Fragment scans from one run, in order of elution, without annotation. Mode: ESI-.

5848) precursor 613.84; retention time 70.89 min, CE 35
over 60%: 595.04 | 25 to 60%: 569.43 | 5 to 25%: 315.37, 383.32, 387.53, 427.05, 464.55, 480.26, 486.22, 514.02, 540.07, 546.37, 548.12, 551.23, 556.56, 565.21, 576.26, 582.17, 587.41, 595.69, 596.37, 614.07

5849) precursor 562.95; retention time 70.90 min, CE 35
over 60%: 516.16, 544.70, 553.62 | 25 to 60%: 449.33, 523.42, 526.28, 545.38 | 5 to 25%: 318.20, 396.17, 411.50, 445.19, 451.53, 457.05, 464.10, 478.77, 491.43, 492.22, 500.11, 517.03, 519.99, 527.02, 560.85

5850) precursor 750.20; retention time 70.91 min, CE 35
over 60%: 555.07, 703.81, 711.88, 721.28 | 25 to 60%: 694.82, 732.15 | 5 to 25%: 411.31, 496.61, 647.73, 668.56, 686.81, 691.57, 714.28, 726.74, 750.45

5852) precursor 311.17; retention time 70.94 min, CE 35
over 60%: 183.09 | 25 to 60%: 293.17 | 5 to 25%: 183.94, 212.20, 239.06, 242.17, 249.12, 251.40, 267.15, 311.26 | up to 5%: 125.16, 197.20, 198.16, 199.10, 211.12, 240.09, 247.07, 269.11, 270.98, 275.05, 293.84, 295.41

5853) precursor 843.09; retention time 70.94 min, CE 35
over 60%: 630.76, 774.88, 799.84 | 25 to 60%: 300.89, 571.08, 648.00, 685.71, 779.42 | 5 to 25%: 686.70

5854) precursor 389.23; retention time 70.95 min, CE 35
over 60%: 371.35 | 5 to 25%: 147.15, 185.22, 259.03, 261.21, 275.73, 289.38, 303.30, 305.26, 327.20, 331.12, 343.24, 345.11, 353.06, 354.03, 357.72, 373.51 | up to 5%: 244.92, 257.39, 293.12, 314.67, 368.69

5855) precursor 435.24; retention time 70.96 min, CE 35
over 60%: 416.48, 417.55 | 25 to 60%: 319.92, 373.39, 389.22, 399.30, 400.16, 426.61 | 5 to 25%: 209.34, 217.20, 225.29, 265.15, 270.85, 321.06, 329.31, 338.58, 341.28, 350.95, 353.14, 355.68, 391.22, 394.45

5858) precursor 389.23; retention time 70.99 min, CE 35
over 60%: 371.31 | 25 to 60%: 355.15, 370.69 | 5 to 25%: 144.82, 177.14, 185.29, 199.05, 200.96, 233.23, 243.39, 247.14, 260.64, 289.33, 293.06, 313.44, 317.33, 343.32, 344.80, 353.46, 361.31, 372.81, 373.50

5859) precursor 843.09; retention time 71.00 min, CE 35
over 60%: 796.56, 824.64 | 25 to 60%: 777.01, 806.80, 823.96 | 5 to 25%: 560.52, 650.91, 677.50, 700.90, 715.90, 771.34, 780.04, 791.87, 828.71

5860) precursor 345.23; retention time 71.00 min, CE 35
over 60%: 327.32 | 25 to 60%: 309.33 | up to 5%: 222.20, 243.10, 249.20, 265.35, 298.99, 311.17, 329.49

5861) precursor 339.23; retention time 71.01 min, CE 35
over 60%: 321.24 | 25 to 60%: 183.05 | 5 to 25%: 183.97, 293.07, 295.15, 323.39 | up to 5%: 170.05, 197.17, 211.27, 225.12, 267.02, 275.31, 279.13, 280.35, 303.34, 311.28, 322.00, 339.35

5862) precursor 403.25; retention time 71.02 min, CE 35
over 60%: 339.29, 357.10, 359.12, 385.22 | 25 to 60%: 367.20 | 5 to 25%: 126.86, 143.18, 205.02, 233.12, 247.37, 269.18, 276.95, 307.13, 327.12, 341.10, 342.15, 346.88, 361.20, 365.15, 381.34, 386.36, 387.61

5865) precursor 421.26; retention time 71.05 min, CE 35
over 60%: 357.32, 375.11 | 25 to 60%: 325.19, 377.14 | 5 to 25%: 241.22, 280.04, 281.26, 283.41, 297.28, 301.03, 307.36, 314.87, 316.12, 317.51, 339.44, 341.11, 346.75, 359.10, 373.12, 385.19, 403.41, 404.02

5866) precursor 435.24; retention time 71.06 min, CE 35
over 60%: 339.52, 388.73, 417.21 | 25 to 60%: 269.32, 321.33, 358.15, 368.03, 375.51, 379.05, 389.36, 390.94, 396.83, 398.81, 415.23, 420.42 | 5 to 25%: 227.23, 265.47, 319.98, 335.12, 353.32, 366.95, 370.09

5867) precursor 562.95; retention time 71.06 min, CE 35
over 60%: 517.46 | 25 to 60%: 502.50, 516.34, 527.11, 544.16, 545.01, 553.05 | 5 to 25%: 261.84, 331.16, 432.37, 461.01, 467.48, 483.53, 500.11, 501.89, 504.30, 518.37, 530.40, 534.78, 553.82 | up to 5%: 289.13, 534.15

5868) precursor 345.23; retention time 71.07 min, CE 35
over 60%: 327.26 | 5 to 25%: 309.32, 311.23 | up to 5%: 267.42, 283.46, 300.92, 302.04, 326.08, 328.25

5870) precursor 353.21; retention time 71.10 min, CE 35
over 60%: 335.23 | 5 to 25%: 259.25, 337.17 | up to 5%: 281.37, 285.02, 309.07, 319.44, 336.24

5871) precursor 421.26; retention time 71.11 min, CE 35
over 60%: 357.23, 403.28 | 25 to 60%: 325.37, 375.14 | 5 to 25%: 144.85, 241.25, 253.19, 273.10, 319.42, 321.08, 339.26, 341.49, 347.27, 353.38, 361.32, 373.12, 383.10, 386.39, 387.25, 398.80, 404.06, 413.05

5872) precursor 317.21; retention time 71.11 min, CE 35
over 60%: 299.21 | up to 5%: 301.38

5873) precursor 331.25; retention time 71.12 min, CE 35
over 60%: 313.35 | 5 to 25%: 185.03, 215.25, 234.95, 277.25, 285.28, 295.22, 311.19 | up to 5%: 199.01, 251.52, 287.11, 296.23, 315.25

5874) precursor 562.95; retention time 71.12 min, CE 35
over 60%: 516.27, 517.46, 554.35 | 25 to 60%: 521.26, 526.05, 545.33 | 5 to 25%: 283.34, 325.03, 353.09, 377.42, 391.38, 402.44, 409.53, 437.05, 448.55, 489.27, 494.91, 500.49, 504.28, 518.83, 529.86, 543.80

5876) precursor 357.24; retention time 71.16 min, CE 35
over 60%: 339.29 | 5 to 25%: 313.26, 323.29, 341.25 | up to 5%: 187.03, 229.18, 243.17, 244.97, 259.28, 271.33, 285.40, 287.15, 299.32, 311.18, 321.23, 322.07, 338.16, 340.00

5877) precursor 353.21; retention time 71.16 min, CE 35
over 60%: 335.33 | 5 to 25%: 259.35, 337.36 | up to 5%: 295.40, 317.37, 338.38

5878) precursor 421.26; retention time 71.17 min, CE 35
over 60%: 357.24, 375.03, 385.15 | 25 to 60%: 339.33, 376.03, 402.84, 407.53 | 5 to 25%: 171.24, 275.05, 313.45, 319.26, 321.04, 325.51, 328.69, 341.18, 346.95, 353.14, 361.51, 377.00, 403.56, 404.53, 411.91

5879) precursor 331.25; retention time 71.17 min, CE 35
over 60%: 313.36 | 5 to 25%: 185.03, 215.18, 235.03, 295.25, 311.27 | up to 5%: 146.98, 181.12, 269.27, 284.98, 287.05, 293.29, 314.22

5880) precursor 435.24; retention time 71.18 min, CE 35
over 60%: 416.80 | 25 to 60%: 353.33, 367.36, 371.36, 390.83, 417.41 | 5 to 25%: 184.90, 211.17, 223.28, 277.36, 305.05, 321.25, 329.39, 334.99, 351.56, 361.62, 377.40, 389.16, 399.21, 400.25, 419.41, 420.40

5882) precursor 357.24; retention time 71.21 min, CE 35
over 60%: 339.24 | 5 to 25%: 311.14, 313.25, 323.39, 341.39 | up to 5%: 184.98, 201.06, 215.21, 229.12, 243.23, 257.50, 271.19, 312.08, 321.26, 339.92

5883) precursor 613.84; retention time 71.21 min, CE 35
over 60%: 568.22, 595.79 | 25 to 60%: 321.11, 503.29, 508.05, 527.10, 528.79, 534.58, 550.70, 553.21, 565.82, 567.32, 575.87, 595.00, 604.08 | 5 to 25%: 255.40, 283.05, 334.96, 457.03, 543.45, 549.27, 576.49

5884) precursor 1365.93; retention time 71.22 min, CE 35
over 60%: 1205.64 | 25 to 60%: 1328.86

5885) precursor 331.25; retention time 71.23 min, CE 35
over 60%: 313.27 | 5 to 25%: 185.14, 198.94, 215.12, 277.37, 284.99, 295.26 | up to 5%: 197.03, 217.12, 235.10, 271.00, 273.42, 287.08, 311.12

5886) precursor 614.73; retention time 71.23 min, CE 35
over 60%: 568.27, 593.85 | 25 to 60%: 443.86, 577.44, 596.87 | 5 to 25%: 274.17, 318.19, 361.13, 380.93, 427.48, 484.91, 488.67, 529.83, 544.51, 550.14, 557.08, 560.29, 569.19, 571.07, 578.41, 591.45, 594.86

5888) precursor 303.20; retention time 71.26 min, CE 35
over 60%: 285.20 | up to 5%: 287.32

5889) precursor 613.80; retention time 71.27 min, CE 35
over 60%: 567.28, 568.15, 569.03, 569.87, 580.88 | 25 to 60%: 447.61, 467.06, 499.82, 523.89, 540.58, 550.32, 555.08, 584.37, 591.30, 595.72 | 5 to 25%: 333.34, 421.13, 517.18, 538.17, 555.70, 597.02, 604.22

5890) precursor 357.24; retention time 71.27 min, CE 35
over 60%: 339.26 | 5 to 25%: 313.14, 323.27, 341.40 | up to 5%: 213.28, 241.06, 243.24, 257.33, 294.97, 296.68, 297.30, 299.54, 311.21, 312.52, 315.05

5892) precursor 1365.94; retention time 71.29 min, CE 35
over 60%: 1206.00, 1236.51, 1356.20 | 25 to 60%: 1231.45, 1288.97

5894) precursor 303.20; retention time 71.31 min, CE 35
over 60%: 285.21 | 5 to 25%: 287.20

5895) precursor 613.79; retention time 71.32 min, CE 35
over 60%: 532.13, 569.33, 595.25, 596.19 | 25 to 60%: 283.17, 330.03, 353.04, 356.25, 426.10, 438.39, 474.39, 521.51, 523.18, 545.25, 567.14, 570.37, 604.46, 613.73 | 5 to 25%: 242.97, 249.92, 459.07, 525.89

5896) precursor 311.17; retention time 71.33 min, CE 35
over 60%: 183.01, 293.09 | 25 to 60%: 184.05, 267.17 | 5 to 25%: 170.00, 197.11, 211.66, 227.21, 247.31, 249.25, 268.15, 294.05, 295.08, 295.99, 311.31 | up to 5%: 98.96, 173.11, 193.18, 239.12, 250.86, 269.30, 271.14

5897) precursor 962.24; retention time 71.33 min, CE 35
over 60%: 822.14, 833.24, 962.31 | 25 to 60%: 870.05 | 5 to 25%: 932.90

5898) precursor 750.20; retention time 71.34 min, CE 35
over 60%: 732.07 | 25 to 60%: 523.69, 535.03, 576.96, 703.44, 704.36 | 5 to 25%: 436.52, 584.02, 661.36, 668.17, 704.97, 743.79, 750.16

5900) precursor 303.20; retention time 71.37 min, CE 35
over 60%: 285.20 | up to 5%: 287.26

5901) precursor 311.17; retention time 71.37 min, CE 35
over 60%: 182.97, 293.23 | 25 to 60%: 184.07, 267.12 | 5 to 25%: 197.21, 198.03, 225.08, 238.99, 249.25, 253.98, 311.18 | up to 5%: 209.51, 212.04, 226.01, 240.09, 243.11, 251.25, 268.92, 275.08, 283.41, 291.03

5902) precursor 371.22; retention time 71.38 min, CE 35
over 60%: 353.33 | 5 to 25%: 325.33, 327.23, 335.40 | up to 5%: 171.16, 227.29, 257.38, 271.22, 285.17, 298.86, 308.26, 309.14, 337.43, 356.18, 371.05

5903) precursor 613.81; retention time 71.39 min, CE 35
over 60%: 399.76, 557.66, 595.83 | 25 to 60%: 431.17, 470.98, 520.98, 567.54, 568.42, 589.77, 604.51, 614.10 | 5 to 25%: 339.20, 355.06, 381.26, 517.96, 525.09, 541.52, 552.10, 570.19, 578.65, 594.91, 606.89

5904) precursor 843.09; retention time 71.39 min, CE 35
over 60%: 824.67 | 25 to 60%: 810.68, 822.15 | 5 to 25%: 426.26, 701.96, 722.63, 773.41, 796.81, 819.62, 825.59, 836.68

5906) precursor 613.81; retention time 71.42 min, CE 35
over 60%: 568.14, 569.35, 595.34, 596.79 | 25 to 60%: 457.64, 534.57, 544.60, 546.03, 550.19, 567.38, 588.56, 605.73 | 5 to 25%: 282.01, 338.31, 356.69, 517.41, 572.95, 583.79, 589.61, 601.45, 604.14, 612.22

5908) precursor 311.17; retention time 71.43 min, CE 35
over 60%: 182.98, 293.31 | 25 to 60%: 184.09 | 5 to 25%: 170.06, 196.88, 247.30, 249.08, 267.13, 275.07, 292.40, 295.30, 311.16 | up to 5%: 174.96, 181.02, 198.22, 213.21, 217.21, 225.94, 239.40, 253.26, 268.72, 269.36

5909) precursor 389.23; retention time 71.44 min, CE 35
over 60%: 371.31 | 25 to 60%: 353.39, 372.40 | 5 to 25%: 213.17, 227.07, 249.02, 261.20, 275.22, 289.09, 293.14, 301.23, 335.50, 339.00, 343.03, 344.83, 346.16, 351.12 | up to 5%: 141.00, 231.37, 329.23, 331.34, 343.73

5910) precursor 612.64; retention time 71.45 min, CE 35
over 60%: 526.11 | 25 to 60%: 210.91, 282.20, 347.09, 483.83, 543.19, 549.07, 566.23, 567.04, 568.20, 584.11, 592.35, 593.96, 595.12 | 5 to 25%: 224.81, 299.95, 415.56, 440.11, 506.67, 516.10, 597.31, 612.27

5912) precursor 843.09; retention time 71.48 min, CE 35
over 60%: 825.11 | 25 to 60%: 325.04, 593.81, 688.52, 796.67, 797.82, 804.72

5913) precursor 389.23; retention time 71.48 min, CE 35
over 60%: 371.28 | 25 to 60%: 344.85 | 5 to 25%: 171.19, 173.10, 177.12, 201.09, 205.19, 275.27, 286.93, 289.27, 293.05, 301.34, 311.33, 318.12, 343.13, 345.47, 346.15, 347.17, 353.42, 355.13, 357.49, 361.31

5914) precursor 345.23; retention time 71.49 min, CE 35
over 60%: 327.34 | 25 to 60%: 309.31 | 5 to 25%: 299.21, 300.94 | up to 5%: 107.05, 198.83, 220.13, 249.42, 267.14, 281.06, 301.80, 311.20

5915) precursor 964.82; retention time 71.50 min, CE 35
over 60%: 946.91 | 25 to 60%: 680.89, 864.21, 918.92, 942.26 | 5 to 25%: 623.84, 629.23, 904.06

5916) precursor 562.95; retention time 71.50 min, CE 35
over 60%: 544.59 | 25 to 60%: 516.35, 517.50, 518.37, 525.97 | 5 to 25%: 232.97, 262.82, 333.21, 385.73, 413.51, 415.19, 456.89, 465.22, 466.56, 477.12, 513.92, 520.90, 531.54, 535.13, 540.83, 545.50, 546.11

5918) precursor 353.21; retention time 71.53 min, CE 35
over 60%: 335.26 | 5 to 25%: 259.22, 337.26 | up to 5%: 157.10, 307.17, 309.27, 315.59, 317.10, 336.10

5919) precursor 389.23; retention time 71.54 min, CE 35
over 60%: 371.18 | 25 to 60%: 343.26, 345.15 | 5 to 25%: 172.94, 201.09, 214.10, 229.19, 233.07, 247.00, 256.15, 258.92, 286.73, 289.17, 295.21, 303.35, 307.22, 329.50, 339.45, 353.17, 355.45, 361.31, 372.30

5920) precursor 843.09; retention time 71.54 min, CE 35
over 60%: 823.88, 824.86 | 25 to 60%: 741.80, 755.59 | 5 to 25%: 497.46, 512.25, 598.62, 614.87, 629.20, 710.17, 806.50, 825.64

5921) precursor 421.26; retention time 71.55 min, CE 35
over 60%: 357.44, 374.99, 403.08 | 25 to 60%: 320.85, 325.27, 376.77, 391.11 | 5 to 25%: 185.21, 200.99, 255.13, 278.75, 321.52, 339.35, 343.41, 360.31, 369.24, 375.86, 378.01, 379.00, 384.11, 385.18, 393.36

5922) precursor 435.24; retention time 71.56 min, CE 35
over 60%: 417.14 | 25 to 60%: 339.30, 388.91, 391.50 | 5 to 25%: 177.08, 255.23, 272.35, 293.30, 305.10, 305.94, 319.84, 345.40, 351.20, 363.74, 371.30, 381.42, 389.68, 390.50, 394.87, 398.99, 418.16, 419.93

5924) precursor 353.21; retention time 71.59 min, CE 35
over 60%: 335.31 | 5 to 25%: 309.24, 337.27 | up to 5%: 241.40, 259.35, 317.30, 338.14

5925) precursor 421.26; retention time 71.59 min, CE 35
over 60%: 357.32 | 25 to 60%: 325.28, 339.15, 343.40, 374.99, 403.21 | 5 to 25%: 219.52, 255.20, 281.17, 320.63, 329.38, 349.13, 350.34, 352.83, 364.21, 376.95, 378.27, 385.18, 386.32, 389.42, 399.42, 404.20

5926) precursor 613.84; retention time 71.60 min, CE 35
over 60%: 531.35, 569.08, 595.07, 595.87, 613.70 | 25 to 60%: 221.95, 282.20, 331.16, 429.62, 440.27, 471.12, 473.01, 486.82, 507.30, 517.14, 525.18, 567.09, 575.35, 577.80, 596.53, 597.27, 604.44

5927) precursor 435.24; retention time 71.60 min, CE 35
over 60%: 417.03 | 25 to 60%: 339.38, 388.76 | 5 to 25%: 130.09, 213.11, 271.91, 277.12, 292.91, 295.15, 308.35, 321.36, 353.34, 371.31, 374.92, 379.10, 389.37, 390.80, 391.77, 399.36, 400.32, 407.54, 415.16

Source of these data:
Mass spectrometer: LTQ-FT (Thermo Fisher Scientific)
Run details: a blank or control run
Study: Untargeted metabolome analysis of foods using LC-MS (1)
